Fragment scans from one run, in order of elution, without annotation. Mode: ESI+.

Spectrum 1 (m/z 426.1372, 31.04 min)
[57.0110,9]
[71.0701,10]
[83.0711,8]
[84.0620,6]
[95.0680,9]
[96.8950,5]
[100.1371,6]
[101.1001,26]
[109.0160,5]
[124.1530,5]
[142.1310,5]
[166.0601,5]
[202.1030,11]
[226.1990,4]
[229.1280,19]
[230.9530,6]
[270.7740,7]
[271.1160,19]
[284.7380,4]
[285.1470,6]
[292.3130,6]
[297.3591,5]
[325.9590,8]
[349.0520,10]
[354.7080,6]
[355.7310,100]
[356.8710,5]
[357.8180,5]
[366.2480,5]
[383.6801,24]
[384.1170,6]
[408.2870,8]
[409.2851,4]

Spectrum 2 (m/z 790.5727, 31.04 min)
[86.0510,5]
[184.0630,100]
[185.0320,27]
[186.0400,13]
[666.7600,5]

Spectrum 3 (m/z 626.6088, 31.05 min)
[81.0480,8]
[83.0930,6]
[95.0770,8]
[97.0880,9]
[109.0691,6]
[123.0580,5]
[221.2830,4]
[225.1570,5]
[250.1570,8]
[265.1701,6]
[268.2070,14]
[286.2610,8]
[304.2490,4]
[327.3430,100]
[339.3170,86]
[340.1420,8]
[590.5820,9]
[591.5831,80]
[608.6970,18]

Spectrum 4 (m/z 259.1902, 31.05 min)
[54.9490,40]
[57.0420,37]
[68.9060,13]
[71.0170,17]
[81.0791,41]
[84.9951,13]
[93.0370,26]
[99.0010,76]
[101.0161,69]
[108.9530,15]
[111.0100,54]
[116.9340,19]
[118.1241,15]
[119.1101,13]
[121.1240,35]
[123.0460,100]
[133.0480,15]
[135.1310,23]
[137.1100,26]
[142.0420,32]
[143.0080,17]
[145.1030,17]
[147.0590,31]
[148.9740,16]
[159.0981,18]
[160.9720,25]
[171.1391,20]
[175.0880,46]
[176.9260,18]
[185.0280,27]
[189.1940,13]
[199.0271,28]
[203.1131,24]
[217.0890,50]
[223.0570,21]
[241.2381,22]

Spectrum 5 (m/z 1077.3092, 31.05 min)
[137.0780,8]
[268.0250,6]
[300.0810,6]
[314.2360,100]
[390.4190,17]
[408.8210,7]
[424.9150,6]
[549.8470,10]
[572.7350,9]
[585.9170,7]
[592.6950,12]
[608.4810,8]
[609.2290,12]
[609.6600,9]
[618.8770,6]
[636.9370,9]
[656.9240,12]
[661.3730,7]
[663.8150,7]
[667.9150,6]
[677.0000,9]
[690.3790,5]
[705.9600,9]
[708.8470,9]
[736.1860,7]
[751.8201,14]
[775.8311,5]
[792.0970,10]
[817.3511,6]
[856.6540,5]
[879.0590,6]
[915.0830,6]
[937.7840,10]
[1039.0940,7]
[1060.3051,71]
[1060.7800,23]

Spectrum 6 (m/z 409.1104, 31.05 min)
[56.9610,24]
[67.0061,13]
[69.0290,23]
[70.9790,13]
[80.9700,25]
[83.0640,33]
[85.0451,15]
[95.0720,13]
[101.0700,19]
[111.0710,38]
[129.0540,9]
[132.8480,9]
[133.9940,11]
[134.8460,20]
[161.1940,10]
[166.9890,12]
[185.0720,10]
[199.1680,12]
[220.2501,10]
[228.7500,9]
[229.0970,90]
[230.8811,9]
[235.2230,28]
[271.0551,100]
[289.0200,17]
[296.9011,9]
[314.2750,9]
[345.6520,21]
[353.1180,17]
[353.9460,11]
[355.0790,10]
[366.8921,10]
[373.0070,14]
[382.6600,13]
[391.2001,31]
[392.6600,11]

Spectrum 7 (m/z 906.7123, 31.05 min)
[86.0941,6]
[184.0990,100]
[185.0170,20]
[186.0530,21]
[187.1371,5]
[629.6410,6]

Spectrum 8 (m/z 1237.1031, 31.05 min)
[104.0470,4]
[204.0800,7]
[365.0970,6]
[493.7601,5]
[528.5571,4]
[604.0110,5]
[616.3140,47]
[616.6260,100]
[616.9760,18]
[617.7290,11]
[642.4840,9]
[643.6500,37]
[652.6500,16]
[702.3110,4]
[717.0830,5]
[740.1750,6]
[751.7101,6]
[783.3440,7]
[783.9510,6]
[836.4510,6]
[864.4010,8]
[928.7080,4]
[938.7260,5]
[1065.6960,6]

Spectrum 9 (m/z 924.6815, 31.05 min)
[86.0971,17]
[87.0420,5]
[108.9831,6]
[146.9990,12]
[184.0570,10]
[461.8321,4]
[721.6360,15]
[742.7291,17]
[743.7040,64]
[866.8410,15]
[867.6820,100]
[908.6870,6]

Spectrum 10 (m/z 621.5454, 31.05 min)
[69.0991,2]
[71.0880,2]
[81.0690,3]
[95.0250,9]
[97.0180,5]
[106.9930,3]
[109.0011,3]
[121.0071,4]
[123.0971,4]
[135.0720,3]
[236.2450,10]
[237.2060,4]
[250.1671,6]
[262.3221,15]
[263.1750,13]
[264.2940,3]
[265.2261,16]
[337.0980,4]
[339.3800,53]
[341.3770,7]
[385.1540,3]
[428.8330,4]
[450.8781,3]
[455.7190,3]
[470.7330,3]
[489.2581,2]
[512.7590,2]
[529.4351,3]
[539.4630,3]
[539.9750,8]
[565.4160,6]
[585.5180,3]
[603.6010,28]
[621.5521,100]

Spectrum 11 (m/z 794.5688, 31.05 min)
[184.0090,100]
[265.1560,11]

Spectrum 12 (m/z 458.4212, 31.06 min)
[56.9240,8]
[74.1001,4]
[88.0710,10]
[113.1231,4]
[127.1131,100]
[153.0970,19]
[181.1081,17]
[185.2020,7]
[199.0761,14]
[203.1060,35]
[271.2810,5]
[308.2570,61]
[315.0070,7]
[387.2060,5]
[402.1900,11]
[405.3811,9]
[440.1460,8]
[441.2340,6]

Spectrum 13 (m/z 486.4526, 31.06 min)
[59.9781,100]
[85.0060,6]
[95.0960,4]
[102.0320,5]
[105.0090,8]
[123.0760,6]
[149.0350,5]
[151.1620,5]
[164.0411,6]
[176.9970,4]
[201.8980,5]
[226.1970,5]
[259.9170,4]
[292.9260,6]
[303.2800,5]
[325.0851,5]
[347.8391,5]
[358.7060,5]
[359.0980,11]
[361.0851,6]
[374.3931,5]
[386.1391,8]
[396.9990,10]
[415.2630,7]
[430.3110,4]
[430.8590,4]
[433.6720,5]
[477.5021,7]
[480.2370,5]

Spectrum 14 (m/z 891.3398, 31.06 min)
[86.0380,12]
[147.0811,15]
[184.0300,66]
[185.0460,8]
[262.2010,6]
[268.1980,7]
[305.7370,16]
[306.0721,8]
[312.2880,7]
[314.3310,100]
[381.8300,8]
[443.2211,6]
[468.1980,8]
[479.2800,7]
[492.6901,6]
[504.0470,9]
[506.4010,7]
[532.5660,7]
[547.3160,7]
[575.1520,10]
[586.0050,6]
[607.1671,8]
[607.5450,22]
[623.4980,16]
[631.5300,8]
[635.1410,9]
[684.4060,10]
[686.6860,8]
[707.1500,7]
[708.4590,29]
[708.7980,27]
[747.2961,19]
[747.7800,28]
[800.6340,7]
[806.6880,46]
[874.4310,17]

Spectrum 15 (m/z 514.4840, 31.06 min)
[71.0210,8]
[88.1151,100]
[88.9450,12]
[111.0871,4]
[129.0520,6]
[133.9850,6]
[135.0241,4]
[195.9840,4]
[222.0271,8]
[234.2890,5]
[246.1671,5]
[297.0750,5]
[355.8350,6]
[356.4420,11]
[356.8140,16]
[357.1480,7]
[360.6870,4]
[370.8710,9]
[385.0160,24]
[389.0331,10]
[397.4050,4]
[398.6990,4]
[399.3600,5]
[400.2711,4]
[402.2180,10]
[414.2530,10]
[426.7850,23]
[451.3740,4]
[456.3240,4]
[458.4700,10]
[479.3110,5]
[486.3380,7]

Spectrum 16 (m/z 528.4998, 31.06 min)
[184.0600,100]
[511.4590,18]

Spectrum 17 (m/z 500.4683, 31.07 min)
[57.0301,5]
[58.9691,5]
[74.0471,100]
[102.0920,9]
[202.8830,7]
[203.1860,8]
[306.1521,4]
[314.3711,5]
[398.3530,6]
[444.1460,13]
[444.4600,5]

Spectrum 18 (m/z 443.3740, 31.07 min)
[56.9630,7]
[69.0820,39]
[71.0180,8]
[81.0951,4]
[90.9680,6]
[95.1130,5]
[99.0611,5]
[111.0810,16]
[119.0331,10]
[121.1390,12]
[137.1520,19]
[139.1180,23]
[149.0300,15]
[155.0991,7]
[165.0930,12]
[167.0121,14]
[183.0440,8]
[185.1100,18]
[201.1400,40]
[203.1150,100]
[221.0610,28]
[239.0400,44]
[295.1670,6]
[298.9871,10]
[354.9160,5]
[387.2290,5]

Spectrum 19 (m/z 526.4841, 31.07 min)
[83.0871,7]
[86.1041,12]
[89.0710,14]
[95.1200,4]
[100.1251,100]
[104.0140,16]
[105.1240,7]
[133.1241,10]
[184.0000,24]
[184.9751,11]
[186.0331,7]
[327.2090,14]
[372.9191,5]
[400.6901,8]
[508.3840,12]

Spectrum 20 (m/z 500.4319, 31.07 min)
[58.9770,7]
[74.0380,100]
[75.0130,18]
[81.0550,7]
[121.1161,6]
[123.0250,6]
[139.1831,6]
[150.8501,7]
[156.0601,5]
[158.9880,32]
[179.1870,5]
[196.0091,5]
[202.1120,5]
[203.1410,21]
[237.0120,7]
[238.8390,6]
[265.0951,58]
[268.3360,7]
[359.8010,5]
[360.3661,5]
[381.4310,44]
[383.2991,7]
[388.3040,5]
[389.0681,15]
[389.4420,18]
[411.1170,7]
[412.1980,6]
[413.3311,13]
[421.7130,5]
[441.1920,8]
[445.2891,51]
[451.9120,6]
[463.5440,6]
[483.4500,10]
[483.8820,10]
[484.4870,5]

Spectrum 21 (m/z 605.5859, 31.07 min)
[300.3410,4]
[301.2250,4]
[383.1360,6]
[439.1740,34]
[495.2950,100]
[551.3431,36]
[572.5580,7]

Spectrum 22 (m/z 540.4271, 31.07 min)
[70.9920,4]
[89.0731,5]
[102.1101,4]
[123.1600,23]
[202.0331,5]
[283.2220,16]
[300.0840,6]
[300.7760,4]
[301.2140,8]
[327.2630,7]
[335.2010,5]
[340.3730,100]
[340.9081,7]
[366.2761,10]
[522.5660,5]

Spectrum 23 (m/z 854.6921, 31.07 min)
[86.0760,6]
[184.0320,100]
[185.1201,15]
[186.0691,5]
[671.6270,9]

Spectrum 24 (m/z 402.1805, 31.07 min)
[54.9661,7]
[73.0050,8]
[99.0721,100]
[100.1130,39]
[123.0781,4]
[129.0421,12]
[149.0510,15]
[149.9860,7]
[167.0870,9]
[168.0210,5]
[171.2021,23]
[185.1550,9]
[221.0851,16]
[222.0791,27]
[225.1111,38]
[226.0271,41]
[227.1140,4]
[238.8090,8]
[239.1860,14]
[239.9731,26]
[295.0880,14]
[296.1761,33]
[299.0630,5]
[300.0400,14]
[312.9120,5]
[314.0650,17]
[347.0380,5]
[385.3560,4]

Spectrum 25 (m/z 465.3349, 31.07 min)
[57.0611,10]
[71.0450,10]
[72.9811,10]
[73.9880,5]
[81.0250,6]
[89.0820,4]
[91.0700,5]
[94.9410,5]
[97.0591,8]
[109.1110,10]
[111.0160,4]
[123.0330,6]
[125.1250,3]
[141.1410,5]
[149.0761,10]
[161.0310,5]
[167.0621,4]
[179.0601,5]
[225.0380,4]
[225.9991,7]
[227.1610,4]
[245.0820,5]
[343.0361,5]
[343.8070,7]
[354.2971,4]
[359.8990,22]
[361.0610,32]
[362.0550,45]
[385.0840,6]
[405.0660,4]
[406.7491,4]
[419.2170,5]
[429.2520,6]
[432.0590,26]
[432.4160,7]
[465.3280,100]

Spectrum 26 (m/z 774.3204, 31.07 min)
[147.0170,26]
[184.0760,64]
[185.0121,8]
[186.0730,4]
[314.3241,4]
[316.3910,14]
[356.8921,5]
[384.6630,13]
[385.1851,10]
[399.7320,5]
[426.7440,10]
[468.9441,20]
[483.8780,9]
[511.0360,29]
[514.8680,21]
[526.8980,5]
[542.8430,8]
[553.0030,5]
[571.6511,21]
[578.7661,6]
[579.1050,4]
[592.5490,11]
[593.5650,41]
[605.8750,4]
[606.2010,5]
[652.6640,100]
[715.9771,16]
[717.5260,28]

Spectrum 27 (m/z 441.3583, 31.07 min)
[56.9680,7]
[69.0510,4]
[81.0680,4]
[82.9820,4]
[95.1241,7]
[99.0650,100]
[109.0541,6]
[111.0490,4]
[122.9740,4]
[134.9951,4]
[159.0060,9]
[180.8730,5]
[203.0631,5]
[329.0291,7]
[352.0440,20]
[381.3850,12]
[385.1510,13]
[441.3550,98]

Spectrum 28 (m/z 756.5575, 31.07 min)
[184.1171,100]
[185.0470,30]
[186.0141,11]
[570.5760,7]

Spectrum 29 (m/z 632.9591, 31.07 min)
[252.1720,7]
[253.2720,9]
[254.2840,4]
[264.2480,67]
[264.9540,6]
[265.3140,100]
[266.2010,44]
[282.3060,10]
[283.3310,16]
[284.3090,8]
[354.9820,7]
[382.9480,11]
[397.7270,7]
[424.8150,21]
[439.4980,5]
[439.8611,5]
[466.9550,9]
[467.8361,7]
[481.7410,9]
[482.2020,5]
[508.9760,17]
[524.0020,13]
[551.0870,19]
[614.6741,18]

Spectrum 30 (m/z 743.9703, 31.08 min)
[184.1071,100]
[185.0420,7]
[275.1780,5]
[399.7720,10]
[412.0310,7]
[412.6660,38]
[426.7430,8]
[428.1780,11]
[441.9840,4]
[454.4500,6]
[454.8251,21]
[463.6721,6]
[468.4110,5]
[469.8170,19]
[470.4160,8]
[483.8130,9]
[496.8700,34]
[510.8160,9]
[511.2521,7]
[511.7880,29]
[512.1830,17]
[525.6000,10]
[537.7150,4]
[538.9230,79]
[571.1021,4]
[578.7750,7]
[620.9320,57]
[743.9700,61]

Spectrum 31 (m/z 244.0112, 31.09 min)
[54.9261,67]
[56.8970,5]
[73.0150,16]
[83.0630,100]
[129.9580,6]
[159.9641,13]
[215.9560,6]

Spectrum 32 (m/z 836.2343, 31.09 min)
[184.0421,100]
[301.1070,5]
[355.0050,5]
[356.0591,7]
[357.0731,15]
[358.0810,5]
[359.0340,5]
[652.6021,4]
[653.6810,37]
[777.6240,24]

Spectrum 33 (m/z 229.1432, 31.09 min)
[55.0331,14]
[56.9280,5]
[68.9610,24]
[83.0211,9]
[88.0540,12]
[100.0780,100]
[105.0821,5]
[108.1020,11]
[109.0470,4]
[111.0461,6]
[114.0571,18]
[115.0230,13]
[142.0490,5]
[151.0230,13]
[159.0430,5]

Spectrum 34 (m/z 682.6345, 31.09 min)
[73.9480,10]
[88.0540,6]
[175.1251,6]
[203.0960,4]
[264.2610,21]
[265.2830,5]
[280.3040,19]
[282.2620,20]
[300.3631,4]
[496.2791,12]
[497.1530,5]
[497.4870,4]
[504.5060,6]
[552.2470,10]
[553.4350,33]
[569.4631,9]
[570.3890,43]
[601.5931,4]
[608.4031,7]
[609.5360,19]
[626.4410,46]
[628.7220,7]
[646.5430,21]
[646.9570,8]
[664.6780,100]
[665.4221,25]

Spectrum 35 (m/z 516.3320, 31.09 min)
[56.9750,6]
[85.0720,6]
[88.0590,7]
[102.0841,100]
[119.1520,39]
[135.1630,6]
[327.2570,16]
[355.2300,25]
[403.2060,4]
[485.7151,5]

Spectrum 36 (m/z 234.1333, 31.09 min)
[56.9370,100]
[95.0640,7]
[100.9791,4]
[109.1000,4]
[123.0700,11]
[160.9960,6]
[179.0591,94]
[217.1720,7]

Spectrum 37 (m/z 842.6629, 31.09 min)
[86.0730,6]
[184.1000,100]
[185.0750,10]
[186.0041,5]
[264.2250,8]
[661.5440,6]
[661.8621,6]
[785.5991,10]

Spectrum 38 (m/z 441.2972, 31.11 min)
[99.1121,100]
[159.0190,9]
[181.0540,4]
[199.1490,9]
[265.2780,4]
[329.0581,7]
[341.2080,4]
[352.0830,34]
[381.3480,10]
[385.3240,7]

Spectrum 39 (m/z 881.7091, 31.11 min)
[86.0910,8]
[184.0851,100]
[185.0361,35]
[186.1131,25]

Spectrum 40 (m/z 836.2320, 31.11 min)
[86.1011,9]
[184.0381,100]
[184.9180,15]
[357.0880,5]
[358.0990,5]
[359.0120,5]
[653.5490,6]
[654.6221,18]
[778.6710,17]

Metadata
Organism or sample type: Homo sapiens
Mass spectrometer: Orbitrap Eclipse
Method: MS/MS in quadrupole linear ion trap
Material: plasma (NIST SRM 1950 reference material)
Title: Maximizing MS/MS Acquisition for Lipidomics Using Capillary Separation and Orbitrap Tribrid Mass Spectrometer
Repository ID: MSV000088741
